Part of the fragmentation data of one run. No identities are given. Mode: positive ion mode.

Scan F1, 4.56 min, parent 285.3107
95.0850	21
105.0355	23
106.0889	25
112.0794	21
113.0624	17
119.0836	24
127.1103	22
147.1153	19
149.1335	20
169.1009	20
181.1236	18
182.9855	21
200.1302	80
201.1453	23
206.0734	21
207.1394	21
211.0149	17
218.1360	22
223.0564	23
223.1718	17
229.1851	24
240.2293	100
241.2342	19
245.0708	21
248.1213	19
264.0543	18
267.1899	27
270.2801	28

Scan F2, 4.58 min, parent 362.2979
105.0334	54
106.0340	14
110.0697	10
121.1079	8
133.0675	11
135.1144	8
163.0750	100
164.0802	8
200.1257	11
226.1520	9
229.1580	8
233.2273	10
239.2415	10
240.2267	14
245.0739	8
247.1763	8
262.2416	10
307.2664	12
319.1858	9
321.1746	9
325.2090	10
326.1971	9
341.0795	8
343.1513	18
344.1564	17
347.3063	9
359.2372	9
359.7477	8

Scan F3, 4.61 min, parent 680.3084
115.0755	8
133.0996	13
154.1058	9
155.0377	8
163.0744	7
177.1291	7
187.1100	8
199.1498	8
209.0495	7
239.9800	7
261.0932	7
267.0870	9
300.1328	7
334.1888	8
337.1061	41
338.1034	9
345.1971	9
346.2138	7
357.6950	8
363.1837	12
365.1357	100
366.1367	15
484.2943	8
491.2590	9
511.2863	7
543.2933	7
561.3583	8
659.9706	9

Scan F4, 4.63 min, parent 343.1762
105.0338	38
107.0348	6
121.0996	7
149.0994	6
155.1120	6
160.9886	5
163.0759	100
164.0777	12
179.0662	6
189.1199	6
191.0663	6
194.0184	6
211.1650	5
235.1075	5
240.2328	73
240.2789	6
241.2367	16
257.1914	5
261.1863	6
270.0587	5
282.1603	6
291.1986	7
307.1906	6
309.2023	6
311.2113	5
325.2639	8
327.2212	6
341.1858	6

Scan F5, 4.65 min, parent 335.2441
105.0340	18
149.0630	100
150.0638	21
151.1092	19
155.1046	21
176.0986	23
185.0163	17
189.0899	17
209.0409	24
211.0928	18
217.1151	21
221.0647	21
224.1588	19
238.1110	21
241.0871	23
242.0328	18
243.1725	18
248.0773	19
248.1995	24
259.1210	19
273.0746	19
273.1587	20
278.1368	18
293.1775	22
305.0858	19
333.1712	23
333.2025	20
333.3130	43

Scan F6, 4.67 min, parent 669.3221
105.0672	40
123.0808	42
155.0849	46
169.1018	94
187.0422	48
193.0780	48
205.0869	46
233.1484	46
248.1025	50
267.1457	42
281.1161	46
307.2117	50
331.1644	48
336.2568	46
353.1931	100
354.0846	42
354.1904	46
365.1454	48
444.3046	44
489.2121	73
501.2830	52
511.6058	48
523.3704	65
535.9589	50
549.2421	46
556.3198	46
609.2488	62
651.5646	42

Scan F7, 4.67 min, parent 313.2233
103.0733	8
105.0346	20
121.1035	6
125.0940	15
135.0797	7
141.0979	7
149.0596	100
150.0608	12
161.0644	9
167.0207	8
171.1022	13
189.1097	10
196.1069	7
200.1116	7
211.1730	7
218.1154	7
223.1228	10
237.0993	7
259.2044	7
263.1213	7
279.1978	22
280.2635	8
291.0672	7
291.1351	7
291.1588	7
293.1640	7
294.2237	7
311.2185	7

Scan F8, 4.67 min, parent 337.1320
106.0354	22
107.0833	15
128.9574	17
135.1144	16
153.0537	15
175.1053	17
187.0231	17
197.2306	15
207.0965	17
222.0829	15
223.0915	19
277.2192	19
293.1742	17
294.2033	18
312.1980	15
317.0403	19
317.1748	15
317.2137	19
318.2061	26
335.1864	27
335.2218	100
335.2913	15

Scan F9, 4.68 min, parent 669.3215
129.0681	100
146.0954	58
147.1177	39
149.0922	43
155.1002	40
163.0707	57
165.0914	42
168.1507	45
169.1010	61
177.1133	40
205.1410	40
208.1221	45
227.1417	51
235.0935	42
267.1456	43
353.1900	55
359.1708	51
364.2343	43
429.1829	51
441.0207	42
452.3415	40
453.9965	40
457.9281	45
585.3000	45
609.2510	75
637.4108	40
666.3766	42
667.2964	42

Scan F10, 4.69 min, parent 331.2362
90.0409	4
93.0716	4
97.1082	6
105.0327	15
107.0863	5
125.0956	9
126.1035	5
127.0767	5
127.1081	4
149.0599	100
150.0643	12
151.0663	5
151.1190	5
155.1096	5
171.1000	28
173.1402	4
189.1094	12
212.0733	5
234.1178	5
235.0101	5
277.2200	5
279.1932	17
279.2387	4
291.0977	5
295.2235	6
311.1870	5
315.2831	6
328.1968	4

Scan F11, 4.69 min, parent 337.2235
131.0841	32
132.9689	25
141.9948	31
147.0815	33
151.0799	29
163.0716	27
168.1404	27
175.0711	31
199.1340	28
209.0807	32
221.1505	31
225.0470	28
234.9979	27
239.9771	25
251.0615	36
261.0002	28
261.1254	27
271.0788	32
273.1819	35
277.0735	35
289.0996	35
294.1049	27
295.1350	28
313.1050	31
315.0572	29
318.1671	27
335.1848	32
335.2159	100

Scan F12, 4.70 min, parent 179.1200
103.0514	15
105.0302	23
106.0374	19
109.1018	18
118.0763	24
119.0879	23
121.0597	14
123.0441	100
124.0415	28
129.0237	24
130.0072	18
139.9832	16
146.0680	16
160.9936	17
161.0968	88
161.1248	17
162.0930	16
165.0811	18
166.0584	18
173.0459	14
177.1265	15

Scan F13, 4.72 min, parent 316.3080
94.0640	4
95.0520	4
105.0331	12
106.0355	7
106.0640	4
125.9249	4
131.0863	4
136.9138	4
143.0534	4
149.0592	100
150.0631	18
151.1116	5
183.1030	4
197.1876	7
218.0624	4
224.1380	4
237.2234	4
250.2523	17
261.0578	4
261.1478	4
261.2404	4
263.2330	6
275.1274	4
280.2649	65
281.2678	22
282.1770	4
298.2734	9
299.2756	5

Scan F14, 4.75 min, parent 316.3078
105.0320	51
111.1130	8
121.1012	7
133.0926	8
149.0594	100
150.0632	29
164.9252	10
186.0508	8
191.0855	8
194.0959	8
198.0578	9
208.1104	7
221.1533	7
221.2716	7
227.0796	7
266.0643	7
268.2645	8
275.0251	7
279.2254	7
280.1365	8
280.2633	16
281.0858	8
289.1433	10
295.0562	7
295.1211	9
296.1502	9
296.6808	8
297.0850	7

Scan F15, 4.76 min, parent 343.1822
105.0328	39
106.0360	8
113.0941	9
126.1013	7
127.0834	7
135.0820	8
151.1092	9
155.0668	9
163.0748	100
164.0779	16
191.0993	7
192.0791	7
193.1001	8
217.1590	9
225.1038	7
240.2341	26
241.2361	16
242.2215	9
254.2491	13
255.2500	11
289.1739	7
291.1882	15
292.1910	7
295.0427	7
304.1142	7
307.1995	16
308.1846	8
309.1996	8

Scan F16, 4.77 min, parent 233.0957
91.0550	47
109.0250	60
133.1042	38
180.1000	53
209.0649	51
209.0927	45
213.0444	36
217.1074	34
218.0713	100
218.1505	38
222.0473	45
231.0586	47
231.1351	34

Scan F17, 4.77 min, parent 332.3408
95.0268	6
105.0338	35
106.0362	5
107.0410	5
117.0742	6
127.0744	5
131.0840	4
137.1279	5
149.0315	7
149.0601	100
150.0633	14
151.1434	5
155.1442	5
181.1181	5
211.1399	5
219.1355	6
225.1125	5
235.1045	5
255.1388	6
257.1659	5
268.0790	5
275.2033	5
279.2324	12
280.2332	7
287.1150	6
295.1896	9
295.2363	5
330.1700	5

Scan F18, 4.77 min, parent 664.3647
107.0492	9
155.0692	47
156.0719	11
167.1029	9
173.0768	15
173.1139	11
181.1011	9
190.1220	13
202.1236	9
217.1056	59
218.1065	12
227.1379	18
351.1291	10
365.1399	25
389.1765	19
407.2010	9
433.2060	19
458.2556	13
467.2333	10
475.2570	16
499.8014	11
549.2278	10
587.2881	10
605.2842	26
627.3389	18
631.3087	10
649.3058	100
650.3078	26

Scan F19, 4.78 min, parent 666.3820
101.0611	6
111.0437	20
127.0754	8
154.0787	8
155.0708	56
156.0737	13
172.0822	6
173.0798	14
186.1431	5
217.1079	13
221.1165	8
285.1576	5
285.7791	5
313.1718	8
337.1055	5
347.7139	5
395.7348	5
457.2654	6
467.2238	6
493.4386	6
527.2441	7
588.2766	5
605.2871	14
645.3467	5
649.3051	100
650.3048	37
651.3091	8
664.3116	7

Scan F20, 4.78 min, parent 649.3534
105.0304	12
111.0427	36
111.0761	10
149.0578	8
155.0725	39
173.0848	15
211.0293	8
217.1075	23
279.1492	8
316.1946	11
325.1743	8
334.2108	9
336.2203	16
337.1043	100
338.1089	39
365.1431	9
419.1227	8
421.2788	11
422.7043	9
454.1702	8
464.7612	9
468.2334	9
511.3044	9
567.3858	9
574.3741	11
603.3412	8
605.2737	17
606.2898	9

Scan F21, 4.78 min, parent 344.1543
105.0331	31
106.0395	6
114.0477	6
139.0884	7
155.0708	9
163.0759	100
164.0761	19
169.0026	5
177.1001	5
179.1035	5
181.0352	5
211.0697	7
214.0847	6
242.2432	5
247.0825	5
248.1651	5
250.1203	5
251.0819	8
267.2008	6
281.9301	5
288.1234	6
299.0832	5
305.1728	5
306.2157	6
310.2056	5
311.2079	6
326.1073	5
327.2171	10

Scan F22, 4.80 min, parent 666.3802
107.0513	13
111.0458	16
111.0795	13
155.0698	42
158.1104	16
173.0820	13
208.9403	13
211.0573	14
217.1056	32
227.1431	20
237.0567	13
253.0912	13
253.1134	15
271.1447	13
276.9840	13
287.1588	19
319.1785	16
337.1065	20
349.1890	14
368.7142	13
457.0348	14
467.2274	16
494.6008	15
527.2426	18
649.3054	100
650.3112	47
663.3993	22
664.3175	24

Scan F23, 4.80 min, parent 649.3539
105.0712	11
107.0492	11
121.0290	15
132.8817	10
133.0697	10
136.1796	32
149.0616	19
149.0970	10
155.0678	19
177.1053	10
185.0974	10
203.1410	10
309.1698	17
335.2167	49
336.2409	16
337.1022	100
338.1060	33
357.6725	10
366.2062	11
372.7225	11
445.1263	10
460.2711	12
545.3624	11
553.3033	11
609.8492	11
611.3201	12
631.1560	11
647.2954	13

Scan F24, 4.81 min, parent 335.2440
105.0630	24
106.0344	26
109.0915	24
136.0845	25
149.0594	80
149.0995	24
150.0634	100
155.1096	22
163.0761	22
164.1041	25
165.0965	23
193.0117	28
193.0918	29
201.1424	25
223.0982	25
235.1655	25
250.2210	24
252.0485	23
261.2346	24
262.1288	24
270.1863	26
277.0702	24
279.2256	28
283.0864	27
306.1531	27
315.1983	24
319.1889	25
333.2033	98

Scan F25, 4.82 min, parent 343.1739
105.0339	42
106.0343	5
119.0857	6
133.1019	6
156.1042	5
161.0997	7
163.0754	100
164.0802	16
165.0224	6
165.0760	6
167.1029	5
205.0954	5
225.0290	6
234.1543	5
235.1320	5
240.2318	9
241.1520	5
267.2626	5
268.1280	6
272.1607	5
275.2025	6
289.9590	6
293.2073	8
305.2006	5
311.2211	5
317.2633	6
341.2007	5

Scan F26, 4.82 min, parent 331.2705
105.0337	28
107.0452	11
107.0842	6
110.9748	7
130.0461	5
136.1031	5
140.1168	6
149.0601	100
150.0646	6
155.0725	5
175.0737	6
179.1434	10
185.1191	6
189.0325	5
201.1001	6
209.1186	9
235.1686	6
237.1762	5
250.0826	6
253.1799	5
275.1935	6
293.2121	15
294.2100	9
295.1487	6
295.2334	6
302.1549	6
314.1508	6
314.2357	6

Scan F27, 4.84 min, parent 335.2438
105.0358	58
106.0364	25
119.0337	24
129.0546	30
149.0592	66
149.1384	25
150.0661	75
151.0653	49
151.0922	26
158.9316	24
163.0717	23
166.0893	22
205.1212	23
211.0612	28
225.0739	22
249.0869	22
252.2697	23
257.1534	23
301.0776	23
318.1955	25
321.1711	22
333.2027	100

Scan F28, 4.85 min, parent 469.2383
95.9867	31
105.0683	30
117.0721	31
119.0860	41
120.0903	31
145.1084	31
147.1167	55
152.9996	32
158.1530	32
159.1096	30
184.1006	30
195.1363	35
229.1971	31
261.1079	100
268.1540	31
295.1965	31
295.2220	32
311.8748	31
315.2054	31
321.1746	35
335.0983	39
346.1806	30
349.1726	43
350.1951	30
379.2344	35
404.2087	31
409.1801	89
417.2645	31

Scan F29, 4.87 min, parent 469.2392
95.0888	30
105.0695	59
119.0840	68
121.1012	32
143.1153	46
153.0898	32
185.1326	30
189.1117	36
196.9988	32
229.0766	31
233.0788	47
233.1118	28
237.1087	31
261.1083	74
277.1694	28
281.2159	28
295.1874	36
296.2256	31
308.1357	38
310.1564	31
331.1172	37
341.2262	30
348.1217	31
409.1838	100
410.1879	42
427.0239	31
442.2531	30
467.2061	53

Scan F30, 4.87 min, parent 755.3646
131.0834	79
133.0996	51
143.0844	51
151.0847	57
155.0850	57
167.0851	53
169.0936	53
183.1171	51
235.1533	51
253.1640	53
313.0591	51
335.1637	62
339.2091	60
351.1994	53
395.1808	100
455.1992	89
476.3069	53
549.4048	62
554.5247	51
556.7369	51
593.0798	72
595.3287	51
614.2938	72
622.9456	53
641.3623	53
675.3113	60
696.2917	72
713.7275	53

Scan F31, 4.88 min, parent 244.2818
103.0510	40
117.0957	45
127.0699	45
134.0740	49
137.0604	40
147.1224	57
151.1112	100
169.1008	55
179.1087	40
203.0616	40
209.1525	32
212.9834	40
219.0795	43
223.0944	43
237.1087	43

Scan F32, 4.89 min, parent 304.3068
113.0632	33
124.0731	36
129.0928	33
135.0773	34
165.0964	45
167.0720	40
177.1397	40
188.0632	34
197.0183	38
216.1756	34
217.1121	47
218.1828	33
228.0966	55
229.0766	41
243.1352	34
249.1934	48
256.2598	100
257.2711	71
261.1831	33
264.1252	34
268.2596	28
283.0662	40
285.2716	36
286.2094	43
286.2767	62
287.1116	40
302.1409	36

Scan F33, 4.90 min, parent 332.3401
77.0386	8
95.0849	6
98.9824	7
102.0904	7
105.0335	31
119.0835	6
123.0542	7
128.1165	7
139.0743	6
141.0900	5
149.0600	100
150.0638	13
151.0668	7
151.1531	6
165.0887	6
181.1207	6
197.0797	7
260.2072	6
264.2706	11
267.1389	7
270.2156	6
275.1603	6
278.2329	6
279.2343	7
294.2866	12
313.0872	7
325.1527	7

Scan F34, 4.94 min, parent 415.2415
98.0628	4
99.0458	5
99.9561	5
105.0325	4
106.0764	5
107.0843	9
119.0848	100
120.0882	20
129.0542	5
130.0617	5
131.0499	6
131.9894	5
135.0802	10
152.0787	5
209.1704	5
223.1331	6
233.0755	5
268.1215	5
283.0296	5
285.1364	9
295.1220	5
311.1098	5
317.1819	9
335.2367	5
351.1595	5
373.1451	5
377.2682	5
397.2829	5

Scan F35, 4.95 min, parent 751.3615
80.9527	10
95.0488	13
115.0607	8
141.0692	11
143.0841	8
159.0820	8
169.1035	9
180.0921	9
203.1099	9
207.1136	9
210.1147	9
253.1598	14
259.1436	9
313.1767	12
345.0902	8
433.2238	9
434.2217	9
437.1936	100
438.1913	30
475.7995	9
487.9551	8
553.2692	9
554.3237	8
581.1129	9
581.3478	8
613.2821	26
614.2977	10
725.1676	8

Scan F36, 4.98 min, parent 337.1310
105.0366	22
123.0763	22
133.0973	20
149.0550	21
149.1335	27
153.0020	22
163.0728	25
163.0919	24
178.9971	22
179.1008	22
182.9424	20
189.0899	22
197.1328	21
207.1250	20
207.9672	20
215.1421	25
223.1420	20
226.1250	21
236.0109	21
236.0995	22
251.1213	26
252.0833	21
258.1011	23
284.0909	21
291.1927	26
293.1469	23
335.1347	30
335.2193	100

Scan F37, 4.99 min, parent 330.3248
91.0494	6
93.0658	6
105.0339	26
106.0415	6
108.9565	6
109.0989	6
119.0847	7
123.0786	6
137.0954	9
141.1455	9
149.0170	6
149.0602	100
150.0625	8
174.9928	7
176.8277	6
183.0930	7
189.1145	10
217.0976	6
228.2276	6
275.2009	6
277.2172	12
285.1509	7
293.2071	9
294.2646	7
294.2935	6
296.2325	6
301.0430	6
313.1296	6

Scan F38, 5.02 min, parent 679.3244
95.0869	7
166.1610	9
177.1081	11
221.1537	12
221.9911	8
223.1301	9
225.0738	7
229.0557	8
233.0269	7
243.1230	7
253.0629	9
261.1383	7
301.1729	9
326.9553	7
335.1821	11
337.1036	92
338.1068	15
365.1369	100
366.1372	47
370.1323	10
377.2236	8
418.2196	8
426.6503	9
444.5226	10
513.6948	8
521.2119	8
560.1956	8
677.3842	10

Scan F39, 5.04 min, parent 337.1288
105.0692	47
117.0054	38
139.0768	38
147.8711	45
175.0291	38
203.8644	36
205.1183	38
209.1475	43
215.0809	43
236.1088	38
239.0940	42
242.1320	36
246.1178	42
247.1045	38
269.1481	55
290.1487	43
291.2234	38
302.2172	47
303.1997	36
305.2424	42
311.1928	38
317.2108	26
321.1716	34
323.1733	40
334.2000	36
335.0912	55
335.1853	85
335.2195	100

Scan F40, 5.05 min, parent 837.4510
95.0521	52
97.0788	58
153.0710	50
163.0742	50
164.0507	56
179.0877	52
180.1223	56
209.1359	68
243.1220	52
250.1362	52
261.1705	50
279.1729	78
281.1562	100
282.0804	50
339.1977	80
355.2177	60
361.1954	80
389.1687	56
441.2589	54
459.2244	72
481.2129	58
545.9712	54
572.1131	58
661.2706	76
661.8778	52
699.3182	76
759.3369	56
835.4218	70

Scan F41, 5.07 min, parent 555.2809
109.1050	38
127.1115	40
145.1008	100
173.1323	43
175.1027	38
199.1312	50
209.1589	42
217.0888	40
222.1303	43
233.1520	38
239.1339	42
267.1651	40
309.1978	52
331.2115	48
337.1085	42
341.0979	40
346.2177	43
366.2102	42
396.6926	42
416.7083	43
495.2141	45
497.1646	43
501.2206	38
505.3533	42
535.3008	42
537.2623	40
539.3290	52
552.2891	45

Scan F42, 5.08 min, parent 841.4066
107.0493	35
130.0798	62
131.0812	91
149.0971	58
160.1270	37
167.0878	40
171.0786	37
180.0910	60
181.0995	37
195.1158	69
205.1012	48
221.1314	35
222.1422	38
277.7789	45
279.1735	100
289.8371	42
335.1748	38
394.1819	45
421.1156	40
421.1966	42
425.2796	45
541.2441	65
607.3282	43
620.1155	40
661.2933	66
692.3764	38
777.4086	37
837.3997	49

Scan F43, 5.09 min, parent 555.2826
91.0551	92
107.0822	46
117.0686	48
119.0836	50
120.0893	48
131.0867	80
133.0675	50
141.1148	58
160.9901	52
165.0888	48
173.1294	58
239.1115	50
247.1419	48
259.1884	46
275.1924	48
282.1572	52
296.1812	50
297.2018	52
310.0936	48
324.1140	52
337.1064	100
351.2005	50
415.2119	68
439.2228	52
503.2615	64
520.3452	76
521.3562	48
553.2296	66

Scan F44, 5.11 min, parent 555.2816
117.0678	80
131.0818	46
133.1043	70
133.9796	48
156.0893	48
159.1196	57
172.0430	48
173.1271	100
198.1027	54
211.1738	48
227.1188	46
235.0985	52
257.1596	46
261.1768	48
266.1618	50
294.2100	48
295.0906	57
321.0985	72
322.1160	50
329.1696	48
337.1106	83
380.2495	50
383.7743	50
397.3383	48
500.3040	48
505.3614	70
521.2345	48
553.2167	63

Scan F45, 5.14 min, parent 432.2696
91.0527	9
105.0704	8
106.0395	5
107.0856	22
119.0858	100
120.0875	17
129.0522	11
132.0557	5
135.0806	23
136.0833	8
151.0754	5
178.9944	5
211.1016	5
217.0361	5
233.0780	5
235.1320	5
276.1278	5
277.2324	5
280.8428	5
281.1390	30
282.1460	13
369.1383	6
397.1918	6
415.2121	47
416.2190	15
417.2199	7
419.1920	5
420.2389	5

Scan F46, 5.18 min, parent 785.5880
117.0183	5
119.0847	4
121.0969	5
137.0581	7
143.0853	5
153.0242	5
178.0911	5
183.1253	5
194.1044	5
204.1171	6
211.2113	7
255.1135	5
267.1261	5
268.2639	75
269.2689	21
369.3064	5
371.3261	100
372.3288	33
373.3302	7
377.2120	5
434.1759	5
437.1903	5
453.1689	6
529.3141	6
543.0850	5
562.8104	6
578.0254	5
578.2931	5

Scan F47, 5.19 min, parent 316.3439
105.0322	45
105.0759	8
106.0403	10
106.0846	10
113.0941	7
133.1042	6
137.1326	10
149.0594	100
150.0636	32
163.1123	6
165.1655	6
171.1341	7
175.1501	7
181.1155	7
234.0996	9
255.1516	6
270.1308	6
275.1836	7
278.1834	7
278.2181	5
279.2311	6
283.1266	6
287.1286	6
295.1043	7
296.2324	5
297.2292	7
298.3135	6
314.3289	5

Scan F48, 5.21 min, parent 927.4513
93.0669	23
129.0704	23
131.0850	57
145.0997	30
166.0790	23
167.9445	23
193.1029	23
197.1301	23
219.1217	23
223.1360	23
241.0749	27
250.9082	31
279.1725	23
305.1068	24
305.1913	32
365.2010	31
367.2383	25
447.2097	26
511.3322	41
516.9536	25
627.2765	50
687.2972	30
747.3203	32
790.9957	24
848.7963	28
923.0137	100
923.4328	24
924.0120	59

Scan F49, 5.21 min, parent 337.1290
147.1201	6
149.0582	6
161.1299	8
173.0826	7
191.1461	7
208.0246	6
211.0669	7
224.0756	10
243.0764	6
251.2033	7
257.1533	7
257.9893	7
279.1957	7
280.0935	8
293.1401	8
307.1454	8
311.1904	6
317.1942	6
317.2420	6
321.2102	6
327.1566	6
335.2183	100

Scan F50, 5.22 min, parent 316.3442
99.0785	4
105.0336	13
105.0691	4
106.0888	4
107.0842	4
144.9120	5
149.0598	100
150.0625	24
150.1355	4
163.0780	7
163.1503	4
164.1652	4
165.0862	4
175.1421	4
184.1545	4
185.0974	4
217.1297	4
233.0810	4
247.0856	4
247.8206	4
260.2329	5
261.2302	4
263.2341	7
280.0402	4
281.2099	4
295.2716	4
297.1743	5
308.8936	4

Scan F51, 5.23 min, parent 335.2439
91.0550	47
105.0349	65
105.0751	53
112.9884	47
121.1012	63
149.0596	86
149.1334	88
150.0653	53
151.0603	60
154.1305	51
155.0699	74
159.0368	56
184.1006	53
186.0400	44
195.1084	74
204.0574	67
214.1457	56
217.1591	60
225.1244	58
247.1293	47
258.0148	44
263.0951	49
263.1631	47
275.7049	49
280.2313	56
286.1119	49
290.1925	53
333.3243	100

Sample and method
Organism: Homo sapiens
Mass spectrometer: maXis
Material: skin swab
Title: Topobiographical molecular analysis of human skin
